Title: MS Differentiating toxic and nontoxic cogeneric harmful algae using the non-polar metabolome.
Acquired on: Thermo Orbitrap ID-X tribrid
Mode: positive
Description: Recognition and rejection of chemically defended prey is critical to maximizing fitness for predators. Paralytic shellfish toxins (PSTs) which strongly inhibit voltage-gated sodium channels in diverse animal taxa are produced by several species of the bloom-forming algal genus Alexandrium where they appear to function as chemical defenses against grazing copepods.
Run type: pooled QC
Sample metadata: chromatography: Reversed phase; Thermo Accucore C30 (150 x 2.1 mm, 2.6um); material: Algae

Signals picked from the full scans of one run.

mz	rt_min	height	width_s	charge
606.476	3.06	1.8e6	4	1
772.552	3.06	7.9e5	5	-
773.555	3.06	6.8e5	4	-
661.465	3.07	2.3e6	3	1
758.557	3.08	3.3e6	4	1
710.557	3.08	9.2e5	4	1
614.499	3.08	7.9e5	3	1
909.679	3.08	7.8e5	4	1
686.182	3.08	6.7e5	3	1
639.483	3.08	6.5e5	5	1
419.316	3.08	5.9e5	9	-
1066.652	3.09	2.9e6	4	1
338.342	3.09	1.7e6	4	1
868.570	3.09	1.3e6	4	1
793.486	3.09	1.3e6	3	1
682.526	3.09	9.5e5	9	1
742.583	3.09	9.1e5	4	1
651.460	3.09	7.5e5	3	-
752.604	3.09	7.3e5	8	-
882.667	3.09	6.8e5	6	-
822.609	3.09	6.3e5	2	-
675.676	3.09	6.2e5	4	1
766.619	3.09	5.6e5	4	-
667.455	3.10	6.1e5	9	-
724.534	3.11	3.7e6	3	1
708.562	3.11	2.4e6	4	1
796.572	3.11	6.9e5	3	-
1611.059	3.12	4.9e6	3	1
635.467	3.12	2.0e6	3	1
333.242	3.12	1.3e6	3	-
884.625	3.12	7.3e5	4	1
1616.015	3.13	2.7e6	3	1
1439.022	3.13	2.4e6	3	1
670.468	3.13	2.0e6	3	1
760.573	3.13	1.5e6	3	1
840.543	3.13	1.2e6	4	1
646.504	3.13	1.0e6	10	1
740.546	3.13	8.6e5	4	-
898.640	3.13	8.2e5	4	-
698.499	3.13	7.6e5	4	-
